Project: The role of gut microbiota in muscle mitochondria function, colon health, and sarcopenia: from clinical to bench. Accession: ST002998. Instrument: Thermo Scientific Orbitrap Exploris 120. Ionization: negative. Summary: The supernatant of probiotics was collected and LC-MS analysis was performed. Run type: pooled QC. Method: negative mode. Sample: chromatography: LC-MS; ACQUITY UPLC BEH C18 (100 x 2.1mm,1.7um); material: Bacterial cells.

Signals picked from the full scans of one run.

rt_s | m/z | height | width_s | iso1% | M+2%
113 | 382.2 | 1.3e5 | 9 | - | -
114 | 246.1 | 1.6e6 | 4 | - | -
114 | 359.1 | 1.1e6 | 5 | - | -
114 | 378.2 | 9.4e5 | 5 | 22 | -
114 | 370.1 | 7.1e5 | 4 | - | -
114 | 260.1 | 6.2e5 | 12 | - | -
114 | 277.1 | 5.5e5 | 5 | - | -
114 | 270.0 | 5.1e5 | 3 | - | -
114 | 508.3 | 3.2e5 | 4 | - | -
114 | 298.1 | 3.1e5 | 7 | - | -
114 | 397.1 | 2.7e5 | 3 | - | -
114 | 392.1 | 2.5e5 | 3 | - | -
114 | 515.2 | 2.1e5 | 7 | - | -
114 | 320.1 | 1.6e5 | 7 | - | -
114 | 137.0 | 8.0e4 | 5 | - | -
114 | 245.1 | 2.2e6 | 6 | - | -
114 | 199.1 | 1.6e6 | 7 | - | -
114 | 279.1 | 1.5e6 | 4 | - | -
114 | 306.1 | 1.2e6 | 3 | - | -
114 | 185.1 | 1.0e6 | 3 | - | -
114 | 364.2 | 9.4e5 | 4 | - | -
114 | 198.1 | 6.4e5 | 13 | - | -
114 | 254.1 | 5.1e5 | 4 | - | -
114 | 459.1 | 4.8e5 | 6 | - | -
114 | 471.3 | 3.8e5 | 7 | - | -
114 | 463.2 | 1.5e5 | 11 | - | -
114 | 150.0 | 1.5e5 | 14 | - | -
114 | 519.2 | 1.2e5 | 7 | - | -
114 | 394.2 | 1.1e5 | 5 | - | -
115 | 365.1 | 1.2e6 | 6 | - | -
115 | 406.2 | 7.6e5 | 4 | - | -
115 | 339.1 | 6.6e5 | 3 | - | -
115 | 507.2 | 4.5e5 | 3 | - | -
115 | 506.3 | 3.6e5 | 5 | - | -
115 | 310.1 | 2.2e5 | 7 | - | -
115 | 547.2 | 2.1e5 | 5 | - | -
115 | 97.0 | 1.9e5 | 19 | - | -
115 | 393.1 | 1.4e5 | 5 | - | -
116 | 374.2 | 1.9e6 | 8 | - | -
116 | 296.1 | 1.5e6 | 5 | - | -
116 | 256.1 | 6.4e5 | 4 | - | -
116 | 492.3 | 5.9e5 | 7 | 37 | -
116 | 505.2 | 5.6e5 | 3 | - | -
116 | 636.3 | 2.3e5 | 6 | - | -
116 | 516.3 | 1.4e5 | 5 | - | -
116 | 510.2 | 1.1e5 | 13 | - | -
116 | 594.3 | 8.9e4 | 5 | - | -
116 | 271.1 | 1.4e6 | 3 | 14 | -
116 | 105.0 | 1.0e6 | 8 | - | -
116 | 235.0 | 9.1e5 | 7 | - | -
116 | 153.0 | 7.0e5 | 4 | - | -
116 | 330.1 | 4.8e5 | 7 | - | -
116 | 109.0 | 3.9e5 | 26 | - | -
116 | 490.2 | 3.0e5 | 5 | - | -
116 | 554.2 | 2.8e5 | 5 | - | -
116 | 514.2 | 2.6e5 | 7 | - | -
116 | 152.0 | 2.1e5 | 6 | - | -
116 | 376.2 | 2.1e5 | 11 | - | -
116 | 667.4 | 1.7e5 | 3 | - | -
116 | 118.0 | 1.3e5 | 21 | - | -
116 | 251.0 | 1.2e5 | 9 | - | -
116 | 421.2 | 1.0e5 | 7 | - | -
116 | 333.1 | 9.4e4 | 5 | - | -
116 | 556.3 | 8.8e4 | 5 | - | -
117 | 184.1 | 2.3e6 | 5 | - | -
117 | 355.1 | 2.1e6 | 5 | - | -
117 | 314.2 | 2.0e6 | 6 | 18 | -
117 | 532.3 | 1.6e6 | 3 | 26 | -
117 | 377.1 | 1.1e6 | 4 | - | -
117 | 417.2 | 4.5e5 | 3 | - | -
117 | 487.3 | 4.3e5 | 6 | 35 | -
117 | 433.2 | 3.6e5 | 5 | - | -
117 | 552.3 | 2.9e5 | 5 | - | -
117 | 512.2 | 2.8e5 | 6 | - | -
117 | 480.2 | 2.7e5 | 3 | - | -
117 | 286.2 | 2.5e5 | 7 | - | -
117 | 96.0 | 2.1e5 | 7 | - | -
117 | 412.2 | 1.7e5 | 6 | - | -
117 | 457.3 | 1.6e5 | 7 | - | -
117 | 446.2 | 1.0e5 | 5 | - | -
117 | 657.4 | 1.0e5 | 7 | - | -
118 | 461.2 | 8.1e5 | 5 | 26 | -
118 | 142.1 | 6.0e5 | 4 | - | -
118 | 566.2 | 5.3e5 | 3 | 42 | -
118 | 350.2 | 4.2e5 | 7 | - | -
118 | 276.1 | 4.2e5 | 4 | - | -
118 | 584.4 | 3.3e5 | 4 | - | -
118 | 237.0 | 3.0e5 | 8 | - | -
118 | 86.0 | 1.4e5 | 13 | - | -
118 | 304.2 | 1.2e5 | 9 | - | -
118 | 566.4 | 1.2e5 | 7 | - | -
118 | 432.2 | 1.0e5 | 6 | - | -
118 | 574.3 | 8.4e4 | 6 | - | -
118 | 424.2 | 9.3e5 | 4 | - | -
118 | 294.1 | 4.3e5 | 4 | 23 | -
118 | 283.3 | 3.9e5 | 17 | - | -
118 | 618.3 | 2.4e5 | 7 | - | -
118 | 200.1 | 2.2e5 | 19 | - | -
118 | 165.0 | 1.7e5 | 11 | - | -
118 | 146.0 | 1.6e5 | 6 | - | -
118 | 323.1 | 1.5e5 | 6 | - | -
118 | 542.4 | 1.1e5 | 5 | - | -
119 | 409.2 | 1.7e6 | 4 | - | -
119 | 311.2 | 1.5e6 | 5 | - | -
119 | 429.2 | 1.3e6 | 4 | 17 | -
119 | 437.3 | 8.3e5 | 3 | 25 | -
119 | 348.2 | 7.5e5 | 4 | 16 | -
119 | 151.1 | 7.2e5 | 5 | - | -
119 | 186.1 | 7.2e5 | 9 | - | -
119 | 407.2 | 6.9e5 | 7 | - | -
119 | 265.1 | 6.6e5 | 5 | - | -
119 | 550.2 | 5.3e5 | 3 | - | -
119 | 289.1 | 5.0e5 | 5 | - | -
119 | 332.1 | 4.1e5 | 7 | - | -
119 | 439.3 | 3.4e5 | 8 | - | -
119 | 251.1 | 2.9e5 | 6 | - | -
119 | 604.4 | 2.2e5 | 3 | 32 | -
119 | 270.1 | 1.8e5 | 11 | - | -
119 | 544.3 | 1.8e5 | 7 | - | -
119 | 359.2 | 1.6e5 | 6 | - | -
119 | 511.3 | 1.4e5 | 5 | - | -
119 | 555.2 | 1.4e5 | 6 | - | -
119 | 401.2 | 1.3e5 | 13 | - | -
119 | 449.3 | 1.1e5 | 7 | - | -
119 | 640.3 | 1.1e5 | 8 | - | -
119 | 317.2 | 9.3e4 | 5 | - | -
119 | 518.2 | 7.4e4 | 5 | - | -
120 | 481.3 | 1.5e6 | 3 | 27 | -
120 | 287.1 | 1.3e6 | 5 | - | -
120 | 236.1 | 9.6e5 | 3 | - | -
120 | 408.1 | 8.2e5 | 3 | - | -
120 | 307.1 | 7.5e5 | 5 | 22 | -
120 | 273.0 | 7.1e5 | 5 | - | -
120 | 375.2 | 4.8e5 | 11 | - | -
120 | 553.2 | 3.4e5 | 3 | - | -
120 | 127.1 | 3.3e5 | 5 | - | -
120 | 517.2 | 3.2e5 | 5 | 30 | -
120 | 443.3 | 2.9e5 | 5 | - | -
120 | 121.0 | 2.9e5 | 28 | - | -
120 | 384.2 | 2.4e5 | 8 | - | -
120 | 498.1 | 2.3e5 | 4 | - | -
120 | 497.3 | 2.2e5 | 3 | - | -
120 | 267.1 | 2.0e5 | 5 | - | -
120 | 485.2 | 1.9e5 | 14 | - | -
120 | 343.1 | 1.7e5 | 5 | - | -
120 | 598.3 | 1.3e5 | 6 | - | -
120 | 414.2 | 1.2e5 | 7 | - | -
120 | 538.3 | 1.1e5 | 3 | - | -
120 | 523.2 | 1.1e5 | 7 | - | -
120 | 479.2 | 1.1e5 | 4 | - | -
120 | 398.2 | 1.1e5 | 7 | - | -
120 | 475.3 | 9.8e4 | 5 | - | -
120 | 463.2 | 1.9e5 | 4 | - | -
120 | 138.0 | 1.6e5 | 6 | - | -
120 | 124.0 | 1.6e5 | 23 | - | -
120 | 297.2 | 1.1e5 | 6 | - | -
120 | 139.0 | 8.6e4 | 12 | - | -
121 | 360.2 | 9.2e5 | 4 | - | -
121 | 241.1 | 5.6e5 | 5 | - | -
121 | 396.1 | 3.1e5 | 3 | - | -
121 | 120.0 | 2.9e5 | 3 | - | -
121 | 491.2 | 1.7e5 | 10 | - | -
121 | 292.1 | 9.2e4 | 9 | - | -
122 | 334.2 | 2.0e6 | 3 | 16 | -
122 | 141.0 | 1.5e6 | 28 | - | -
122 | 453.3 | 1.2e6 | 5 | 25 | -
122 | 303.2 | 1.2e6 | 5 | - | -
122 | 214.1 | 1.1e6 | 3 | - | -
122 | 358.2 | 6.1e5 | 15 | - | -
122 | 444.2 | 5.9e5 | 2 | - | -
122 | 280.1 | 5.9e5 | 3 | - | -
122 | 370.2 | 3.9e5 | 3 | - | -
122 | 489.3 | 3.7e5 | 5 | - | -
122 | 70.0 | 3.6e5 | 5 | - | -
122 | 285.1 | 2.9e5 | 5 | - | -
122 | 444.1 | 2.8e5 | 4 | - | -
122 | 586.4 | 2.8e5 | 5 | 58 | -
122 | 622.3 | 1.8e5 | 4 | - | -
122 | 110.0 | 1.5e5 | 4 | - | -
122 | 564.3 | 1.4e5 | 4 | - | -
122 | 483.2 | 1.3e5 | 3 | - | -
122 | 210.1 | 1.1e5 | 4 | - | -
122 | 550.3 | 1.0e5 | 4 | - | -
122 | 81.0 | 1.0e5 | 5 | - | -
122 | 284.2 | 9.4e4 | 14 | - | -
122 | 92.9 | 8.7e4 | 5 | - | -
122 | 406.1 | 2.4e6 | 4 | - | -
122 | 442.1 | 6.6e5 | 5 | - | -
122 | 202.1 | 5.8e5 | 7 | - | -
122 | 175.1 | 5.8e5 | 5 | - | -
122 | 410.2 | 4.2e5 | 7 | - | -
122 | 250.1 | 4.2e5 | 3 | - | -
122 | 538.4 | 4.0e5 | 5 | 36 | -
122 | 153.0 | 3.6e5 | 4 | - | -
122 | 319.9 | 3.4e5 | 4 | - | -
122 | 584.4 | 3.2e5 | 3 | 27 | -
122 | 477.3 | 2.3e5 | 15 | - | -
122 | 435.2 | 2.1e5 | 7 | - | -
122 | 522.3 | 1.1e5 | 3 | - | -
122 | 183.1 | 1.1e5 | 10 | - | -
